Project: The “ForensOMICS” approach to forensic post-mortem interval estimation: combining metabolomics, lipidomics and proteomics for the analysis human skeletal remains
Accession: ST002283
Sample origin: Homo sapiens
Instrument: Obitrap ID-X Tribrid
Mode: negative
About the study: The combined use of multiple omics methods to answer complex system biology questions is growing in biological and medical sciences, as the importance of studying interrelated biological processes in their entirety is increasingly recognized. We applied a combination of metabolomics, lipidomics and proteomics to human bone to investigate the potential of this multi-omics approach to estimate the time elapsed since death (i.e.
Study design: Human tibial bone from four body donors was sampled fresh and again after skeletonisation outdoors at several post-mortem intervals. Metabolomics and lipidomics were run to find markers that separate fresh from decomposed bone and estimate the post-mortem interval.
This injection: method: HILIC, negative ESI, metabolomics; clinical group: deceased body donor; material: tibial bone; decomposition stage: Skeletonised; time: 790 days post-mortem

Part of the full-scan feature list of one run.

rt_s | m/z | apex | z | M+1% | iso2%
528 | 878.553 | 4.6e4 | - | - | -
528 | 742.618 | 4.5e4 | 1 | 53 | -
528 | 724.870 | 2.6e4 | - | - | -
528 | 700.584 | 7.4e4 | 1 | 47 | -
528 | 751.408 | 6.0e4 | - | - | -
528 | 785.649 | 4.2e4 | 1 | 50 | -
528 | 841.472 | 3.4e4 | - | - | -
528 | 738.533 | 3.0e4 | - | - | -
528 | 777.593 | 2.7e4 | - | - | -
528 | 532.864 | 2.6e4 | - | - | -
528 | 710.822 | 2.5e4 | - | - | -
528 | 489.342 | 2.4e4 | - | - | -
528 | 618.847 | 2.4e4 | - | - | -
528 | 469.911 | 2.3e4 | - | - | -
529 | 725.603 | 8.6e4 | 1 | 46 | -
529 | 714.841 | 3.1e4 | - | - | -
529 | 642.548 | 2.6e4 | - | - | -
529 | 698.795 | 2.3e4 | - | - | -
529 | 718.853 | 6.4e4 | - | - | -
529 | 673.392 | 6.4e4 | - | - | -
529 | 732.589 | 3.5e4 | - | - | -
529 | 776.599 | 3.5e4 | - | - | -
529 | 531.882 | 2.8e4 | - | - | -
529 | 364.876 | 2.5e4 | - | - | -
529 | 666.839 | 2.4e4 | - | - | -
529 | 564.819 | 2.3e4 | - | - | -
530 | 699.587 | 1.1e5 | - | - | -
530 | 872.680 | 8.5e4 | 1 | 64 | -
530 | 733.551 | 6.7e4 | 1 | 65 | 60
530 | 862.651 | 4.1e4 | 1 | 50 | 69
530 | 750.583 | 2.7e4 | - | - | -
530 | 624.864 | 2.6e4 | - | - | -
530 | 648.474 | 2.5e4 | - | - | -
531 | 726.532 | 1.0e5 | 1 | 48 | -
531 | 680.544 | 7.2e4 | - | - | -
531 | 377.300 | 3.7e4 | - | - | -
531 | 922.710 | 3.1e4 | - | - | -
531 | 757.552 | 2.5e4 | - | - | -
531 | 489.285 | 2.3e4 | - | - | -
531 | 846.665 | 1.0e5 | 1 | 61 | 22
531 | 626.545 | 8.4e4 | 1 | 39 | -
531 | 1152.696 | 5.4e4 | 1 | 68 | -
531 | 723.532 | 3.9e4 | 1 | 55 | -
531 | 704.809 | 3.0e4 | - | - | -
531 | 1074.681 | 3.0e4 | - | - | -
531 | 1146.678 | 2.9e4 | - | - | -
531 | 494.834 | 2.9e4 | - | - | -
531 | 870.631 | 2.8e4 | - | - | -
531 | 637.322 | 2.6e4 | - | - | -
531 | 383.145 | 2.2e4 | - | - | -
532 | 1006.693 | 1.1e5 | 1 | 72 | 48
532 | 673.571 | 7.0e4 | 1 | 68 | 42
532 | 921.597 | 2.4e4 | - | - | -
532 | 822.611 | 6.7e4 | - | - | -
532 | 712.608 | 2.8e4 | - | - | -
532 | 833.565 | 2.6e4 | - | - | -
532 | 377.294 | 2.3e4 | - | - | -
532 | 645.853 | 2.3e4 | - | - | -
533 | 656.581 | 8.7e4 | 1 | 49 | -
533 | 646.553 | 5.2e4 | 1 | 50 | -
533 | 970.712 | 3.3e4 | - | - | -
533 | 1075.681 | 2.3e4 | - | - | -
533 | 577.865 | 2.6e4 | - | - | -
534 | 943.633 | 4.5e4 | 1 | 92 | -
534 | 1060.828 | 2.3e4 | - | - | -
534 | 438.287 | 2.2e4 | - | - | -
535 | 1126.680 | 6.7e4 | 1 | 46 | -
535 | 814.639 | 6.0e4 | 1 | 46 | -
535 | 1048.665 | 3.5e4 | 1 | 67 | -
535 | 969.648 | 3.5e4 | - | - | -
535 | 980.677 | 9.5e4 | 1 | 53 | 49
535 | 498.914 | 3.8e4 | - | - | -
535 | 638.571 | 3.5e4 | - | - | -
535 | 945.701 | 2.8e4 | - | - | -
535 | 944.699 | 2.7e4 | - | - | -
535 | 911.682 | 2.3e4 | - | - | -
536 | 738.532 | 3.3e4 | - | - | -
536 | 710.584 | 2.4e4 | - | - | -
536 | 634.345 | 2.4e4 | - | - | -
536 | 688.562 | 3.6e4 | - | - | -
536 | 739.536 | 3.6e4 | - | - | -
536 | 811.494 | 2.7e4 | - | - | -
537 | 686.592 | 1.0e5 | 1 | 48 | -
537 | 676.562 | 4.3e4 | - | - | -
537 | 441.279 | 4.1e4 | - | - | -
537 | 421.279 | 3.6e4 | - | - | -
537 | 417.285 | 2.5e4 | - | - | -
537 | 644.537 | 2.3e4 | - | - | -
538 | 618.351 | 3.3e4 | - | - | -
538 | 654.563 | 3.1e4 | - | - | -
538 | 798.509 | 2.5e4 | - | - | -
538 | 1197.608 | 5.1e4 | 1 | 61 | -
538 | 909.637 | 4.2e4 | 1 | 92 | -
538 | 840.653 | 4.1e4 | 1 | 50 | -
538 | 931.615 | 3.4e4 | - | - | -
539 | 797.649 | 1.2e5 | 1 | 51 | -
539 | 1129.620 | 1.0e5 | 1 | 59 | 22
539 | 1123.604 | 9.9e4 | 1 | 60 | 22
539 | 666.558 | 9.0e4 | - | - | -
539 | 972.658 | 6.4e4 | - | - | -
539 | 874.663 | 5.7e4 | 1 | 48 | -
539 | 1051.603 | 5.4e4 | 1 | 57 | 59
539 | 700.606 | 5.1e4 | - | - | -
539 | 942.646 | 3.9e4 | - | - | -
539 | 469.127 | 2.9e4 | - | - | -
539 | 693.576 | 2.9e4 | - | - | -
539 | 1187.578 | 2.4e4 | - | - | -
539 | 983.617 | 1.0e5 | 1 | 56 | 48
539 | 612.555 | 1.0e5 | - | - | -
539 | 1191.590 | 5.7e4 | 1 | 67 | -
539 | 775.486 | 5.6e4 | 1 | 23 | -
539 | 858.576 | 4.6e4 | - | - | -
539 | 1119.591 | 3.5e4 | 1 | 66 | -
539 | 1181.562 | 2.7e4 | - | - | -
539 | 1045.587 | 2.6e4 | 1 | 63 | -
539 | 1010.634 | 2.5e4 | - | - | -
539 | 706.596 | 2.4e4 | - | - | -
539 | 905.601 | 2.4e4 | - | - | -
540 | 931.755 | 4.9e4 | 1 | 73 | -
540 | 971.649 | 3.7e4 | - | - | -
540 | 932.617 | 3.3e4 | - | - | -
540 | 406.305 | 3.1e4 | - | - | -
540 | 1113.574 | 2.9e4 | - | - | -
540 | 870.665 | 6.4e4 | 1 | 44 | -
541 | 761.570 | 9.8e4 | 1 | 59 | -
541 | 685.422 | 7.9e4 | - | - | -
541 | 667.561 | 4.9e4 | 1 | 57 | -
541 | 765.622 | 4.1e4 | - | - | -
541 | 883.621 | 3.8e4 | - | - | -
541 | 404.289 | 3.6e4 | - | - | -
541 | 680.580 | 2.6e4 | 1 | 49 | -
541 | 625.260 | 2.6e4 | - | - | -
541 | 974.661 | 2.6e4 | - | - | -
541 | 1045.701 | 2.6e4 | - | - | -
541 | 809.624 | 2.4e4 | - | - | -
541 | 520.391 | 2.4e4 | - | - | -
541 | 941.633 | 2.3e4 | - | - | -
541 | 733.552 | 1.2e5 | 1 | 49 | 55
541 | 640.542 | 6.6e4 | - | - | -
541 | 1103.606 | 6.6e4 | 1 | 51 | -
541 | 957.602 | 5.4e4 | - | - | -
541 | 1165.575 | 5.1e4 | - | - | -
541 | 760.570 | 4.2e4 | - | - | -
541 | 838.614 | 4.2e4 | - | - | -
541 | 1093.576 | 3.4e4 | - | - | -
541 | 832.450 | 3.3e4 | - | - | -
541 | 687.429 | 3.0e4 | - | - | -
541 | 700.444 | 2.8e4 | - | - | -
541 | 959.602 | 2.6e4 | - | - | -
542 | 771.631 | 1.2e5 | 1 | 44 | 21
542 | 1029.600 | 9.7e4 | 1 | 61 | 31
542 | 889.615 | 9.0e4 | 1 | 65 | -
542 | 1097.588 | 7.1e4 | 1 | 75 | -
542 | 883.687 | 4.7e4 | 1 | 71 | -
542 | 1025.589 | 4.1e4 | 1 | 45 | 56
542 | 661.399 | 2.3e4 | - | - | -
543 | 1171.593 | 3.2e4 | - | - | -
543 | 1161.564 | 2.3e4 | - | - | -
543 | 958.605 | 4.0e4 | - | - | -
543 | 861.751 | 3.4e4 | - | - | -
543 | 1166.579 | 3.1e4 | - | - | -
543 | 834.619 | 2.3e4 | - | - | -
544 | 891.614 | 4.9e4 | - | - | -
544 | 746.520 | 3.9e4 | 1 | 53 | -
544 | 626.570 | 2.9e4 | - | - | -
544 | 845.649 | 4.8e4 | - | - | -
544 | 799.596 | 2.9e4 | - | - | -
544 | 377.294 | 2.8e4 | - | - | -
544 | 833.565 | 2.3e4 | - | - | -
545 | 742.618 | 1.1e5 | - | - | -
545 | 684.612 | 8.7e4 | 1 | 38 | -
545 | 747.604 | 3.6e4 | - | - | -
545 | 727.387 | 2.7e4 | - | - | -
546 | 732.589 | 5.8e4 | - | - | -
546 | 743.609 | 4.0e4 | - | - | -
546 | 734.586 | 3.0e4 | - | - | -
546 | 771.669 | 6.9e4 | 1 | 56 | -
546 | 359.261 | 3.2e4 | - | - | -
547 | 992.722 | 4.8e4 | 1 | 64 | -
548 | 529.460 | 5.1e4 | 1 | 47 | -
548 | 561.345 | 2.3e4 | - | - | -
548 | 785.649 | 5.6e4 | 1 | 57 | -
549 | 655.505 | 2.8e4 | - | - | -
549 | 564.819 | 2.2e4 | - | - | -
550 | 797.398 | 3.1e4 | - | - | -
550 | 844.413 | 2.6e4 | - | - | -
550 | 748.430 | 2.6e4 | - | - | -
550 | 685.339 | 2.3e4 | - | - | -
550 | 625.260 | 2.3e4 | - | - | -
550 | 752.409 | 3.8e4 | 1 | 58 | -
550 | 886.460 | 3.5e4 | - | - | -
550 | 824.614 | 2.5e4 | - | - | -
550 | 377.294 | 2.2e4 | - | - | -
551 | 440.284 | 3.2e4 | - | - | -
551 | 605.334 | 2.2e4 | - | - | -
551 | 626.571 | 4.5e4 | - | - | -
551 | 636.822 | 3.8e4 | - | - | -
551 | 990.644 | 3.8e4 | 1 | 96 | 56
551 | 628.872 | 2.6e4 | - | - | -
551 | 910.681 | 2.3e4 | - | - | -
551 | 772.794 | 2.2e4 | - | - | -
552 | 1036.747 | 1.0e5 | 1 | 59 | 21
552 | 696.612 | 9.9e4 | 1 | 48 | -
552 | 713.604 | 3.1e4 | - | - | -
552 | 709.537 | 2.8e4 | - | - | -
552 | 773.377 | 2.7e4 | - | - | -
552 | 616.542 | 2.2e4 | - | - | -
552 | 445.258 | 1.0e5 | - | - | -
552 | 686.583 | 6.3e4 | 1 | 49 | 40
552 | 840.470 | 5.2e4 | - | - | -
552 | 792.607 | 3.8e4 | - | - | -
552 | 939.675 | 2.9e4 | - | - | -
552 | 757.545 | 2.5e4 | - | - | -
553 | 928.676 | 3.4e4 | - | - | -
553 | 1032.617 | 2.9e4 | - | - | -
553 | 879.554 | 2.3e4 | - | - | -
553 | 488.890 | 2.3e4 | - | - | -
554 | 964.628 | 5.3e4 | 1 | 55 | -
554 | 919.597 | 5.1e4 | - | - | -
554 | 1072.709 | 4.3e4 | 1 | 48 | -
554 | 670.596 | 3.9e4 | - | - | -
554 | 710.363 | 2.3e4 | - | - | -
554 | 758.463 | 2.2e4 | - | - | -
554 | 944.622 | 2.6e4 | - | - | -
554 | 698.507 | 2.5e4 | - | - | -
554 | 390.873 | 2.4e4 | - | - | -
555 | 716.594 | 6.8e4 | - | - | -
555 | 886.612 | 3.0e4 | - | - | -
555 | 790.476 | 2.5e4 | - | - | -
555 | 358.859 | 2.4e4 | - | - | -
555 | 583.882 | 2.3e4 | - | - | -
555 | 726.623 | 1.1e5 | 1 | 58 | 18
555 | 703.597 | 5.2e4 | - | - | -
555 | 978.763 | 3.2e4 | - | - | -
555 | 700.505 | 3.1e4 | - | - | -
556 | 957.646 | 3.0e4 | - | - | -
556 | 969.645 | 2.9e4 | - | - | -
556 | 725.605 | 2.6e4 | - | - | -
556 | 974.664 | 2.5e4 | - | - | -
556 | 641.626 | 2.4e4 | - | - | -
557 | 654.601 | 7.7e4 | - | - | -
557 | 771.611 | 6.5e4 | 1 | 56 | -
557 | 763.457 | 5.9e4 | - | - | -
557 | 901.658 | 4.9e4 | 1 | 47 | -
557 | 997.676 | 4.5e4 | 1 | 58 | -
557 | 622.576 | 4.0e4 | 1 | 59 | -
557 | 870.632 | 2.8e4 | - | - | -
557 | 601.376 | 2.7e4 | - | - | -
557 | 895.652 | 2.7e4 | - | - | -
557 | 979.674 | 2.5e4 | - | - | -
557 | 446.261 | 2.3e4 | - | - | -
557 | 677.581 | 1.0e5 | 1 | 42 | -
557 | 874.610 | 7.3e4 | - | - | -
557 | 814.585 | 5.8e4 | 1 | 55 | -
557 | 977.760 | 3.9e4 | - | - | -
557 | 714.415 | 3.6e4 | 1 | 45 | -
557 | 599.327 | 3.1e4 | - | - | -
557 | 520.391 | 2.7e4 | - | - | -
557 | 750.554 | 2.6e4 | - | - | -
557 | 702.579 | 2.5e4 | - | - | -
557 | 855.558 | 2.4e4 | - | - | -
558 | 672.492 | 5.9e4 | 1 | 41 | 99
558 | 640.624 | 4.5e4 | - | - | -
558 | 651.548 | 3.4e4 | - | - | -
558 | 696.529 | 2.7e4 | - | - | -
558 | 739.535 | 2.7e4 | - | - | -
558 | 726.477 | 2.5e4 | - | - | -
558 | 714.623 | 6.8e4 | 1 | 52 | -
558 | 644.594 | 6.4e4 | 1 | 32 | -
558 | 726.521 | 6.3e4 | 1 | 59 | -
558 | 724.522 | 5.7e4 | 1 | 54 | -
558 | 712.607 | 5.1e4 | - | - | -
558 | 756.580 | 4.9e4 | - | - | -
558 | 784.611 | 4.4e4 | 1 | 50 | -
558 | 703.580 | 4.3e4 | - | - | -
558 | 1180.790 | 4.0e4 | 1 | 94 | -
558 | 704.547 | 3.5e4 | 1 | 61 | -
558 | 362.871 | 2.4e4 | - | - | -
558 | 836.580 | 2.3e4 | - | - | -
559 | 729.613 | 1.0e5 | 1 | 59 | -
559 | 769.597 | 7.5e4 | 1 | 37 | -
559 | 748.561 | 5.7e4 | 1 | 44 | -
559 | 592.563 | 3.5e4 | - | - | -
559 | 768.529 | 3.0e4 | - | - | -
559 | 820.559 | 2.8e4 | 1 | 79 | -
559 | 724.870 | 2.6e4 | - | - | -
559 | 559.306 | 2.4e4 | - | - | -
559 | 939.676 | 2.3e4 | - | - | -
559 | 826.581 | 4.3e4 | - | - | -
559 | 848.810 | 3.1e4 | - | - | -
560 | 877.703 | 2.6e4 | - | - | -
560 | 854.827 | 2.4e4 | - | - | -
561 | 751.500 | 3.9e4 | - | - | -
561 | 790.402 | 2.7e4 | - | - | -
561 | 731.617 | 2.6e4 | - | - | -
561 | 618.846 | 2.2e4 | - | - | -
561 | 383.144 | 2.2e4 | - | - | -
561 | 981.646 | 1.0e5 | 1 | 54 | -
561 | 703.596 | 8.2e4 | - | - | -
561 | 1049.633 | 6.2e4 | 1 | 48 | -
561 | 835.646 | 4.8e4 | - | - | -
561 | 1043.616 | 3.9e4 | - | - | -
561 | 971.618 | 3.3e4 | - | - | -
561 | 1117.620 | 3.1e4 | - | - | -
561 | 782.568 | 2.9e4 | - | - | -
561 | 809.626 | 2.6e4 | - | - | -
561 | 400.907 | 2.4e4 | - | - | -
562 | 704.596 | 6.1e4 | - | - | -
562 | 975.629 | 5.7e4 | 1 | 51 | -
562 | 700.505 | 4.9e4 | - | - | -
562 | 618.578 | 4.2e4 | - | - | -
562 | 903.632 | 3.2e4 | - | - | -
562 | 642.835 | 2.8e4 | - | - | -
562 | 730.562 | 2.6e4 | - | - | -
562 | 910.681 | 4.4e4 | - | - | -
562 | 698.507 | 3.5e4 | 1 | 62 | -
562 | 1111.602 | 2.9e4 | - | - | -
562 | 758.464 | 2.5e4 | - | - | -
562 | 794.550 | 2.5e4 | - | - | -
562 | 926.654 | 2.2e4 | - | - | -
563 | 798.637 | 6.4e4 | 1 | 47 | -
564 | 713.413 | 5.3e4 | - | - | -
564 | 890.691 | 3.2e4 | - | - | -
564 | 1102.876 | 2.6e4 | - | - | -
564 | 608.319 | 2.5e4 | - | - | -
564 | 802.589 | 1.1e5 | 1 | 66 | -
564 | 840.563 | 8.7e4 | - | - | -
564 | 942.577 | 6.4e4 | 1 | 44 | -
564 | 757.617 | 4.2e4 | - | - | -
564 | 921.595 | 3.6e4 | - | - | -
564 | 894.649 | 3.5e4 | - | - | -
564 | 788.661 | 2.8e4 | - | - | -
564 | 810.611 | 2.7e4 | - | - | -
564 | 624.864 | 2.5e4 | - | - | -
564 | 1044.699 | 2.5e4 | - | - | -
564 | 896.577 | 2.4e4 | - | - | -
564 | 469.127 | 2.3e4 | - | - | -
565 | 858.610 | 1.2e5 | 1 | 59 | 22
565 | 948.594 | 7.9e4 | 1 | 59 | -
565 | 875.689 | 7.8e4 | 1 | 47 | -
565 | 1010.564 | 4.1e4 | - | - | -
565 | 717.615 | 3.3e4 | - | - | -
565 | 426.846 | 2.8e4 | - | - | -
565 | 577.866 | 2.7e4 | - | - | -
565 | 1016.579 | 2.5e4 | - | - | -
565 | 870.579 | 4.3e4 | 1 | 70 | -
565 | 406.305 | 2.4e4 | - | - | -
566 | 830.669 | 3.6e4 | - | - | -
566 | 813.677 | 2.9e4 | - | - | -
566 | 532.864 | 2.8e4 | - | - | -
566 | 884.595 | 2.6e4 | - | - | -
566 | 710.821 | 2.4e4 | - | - | -
566 | 453.924 | 2.2e4 | - | - | -
567 | 634.889 | 2.2e4 | - | - | -
568 | 708.824 | 6.0e4 | - | - | -
568 | 566.901 | 3.1e4 | - | - | -
568 | 828.587 | 2.8e4 | - | - | -
568 | 727.387 | 2.4e4 | - | - | -
568 | 700.794 | 2.3e4 | - | - | -
568 | 662.823 | 2.3e4 | - | - | -
568 | 718.853 | 7.5e4 | - | - | -
568 | 530.886 | 5.7e4 | - | - | -
568 | 524.037 | 5.6e4 | - | - | -
568 | 1044.752 | 3.9e4 | 1 | 82 | -
568 | 842.566 | 3.1e4 | - | - | -
568 | 666.840 | 2.7e4 | - | - | -
568 | 556.877 | 2.5e4 | - | - | -
568 | 468.895 | 2.2e4 | - | - | -
569 | 562.821 | 4.1e4 | - | - | -
569 | 702.807 | 4.0e4 | - | - | -
569 | 432.863 | 3.9e4 | - | - | -
569 | 765.454 | 3.1e4 | - | - | -
569 | 580.863 | 2.8e4 | - | - | -
569 | 525.031 | 2.6e4 | - | - | -
569 | 401.924 | 2.2e4 | - | - | -
569 | 667.605 | 5.5e4 | - | - | -
569 | 776.811 | 3.8e4 | - | - | -
569 | 409.289 | 3.4e4 | - | - | -
569 | 564.819 | 2.6e4 | - | - | -
569 | 358.859 | 2.5e4 | - | - | -
569 | 936.698 | 2.3e4 | 1 | 84 | -
570 | 656.573 | 6.3e4 | - | - | -
570 | 705.623 | 3.5e4 | - | - | -
570 | 957.648 | 2.9e4 | - | - | -
570 | 496.831 | 2.5e4 | - | - | -
570 | 874.695 | 1.1e5 | - | - | -
570 | 657.577 | 9.1e4 | 1 | 49 | -
570 | 730.611 | 2.8e4 | - | - | -
570 | 864.666 | 2.7e4 | - | - | -
570 | 1148.696 | 2.7e4 | - | - | -
570 | 619.564 | 2.7e4 | - | - | -
570 | 1077.697 | 2.6e4 | - | - | -
570 | 644.556 | 2.4e4 | - | - | -
571 | 1154.711 | 9.0e4 | 1 | 66 | -
571 | 778.615 | 7.8e4 | 1 | 60 | -
571 | 824.609 | 5.5e4 | - | - | -
571 | 972.733 | 4.3e4 | 1 | 73 | -
571 | 957.712 | 2.6e4 | - | - | -
571 | 739.622 | 2.5e4 | - | - | -
572 | 693.621 | 8.4e4 | - | - | -
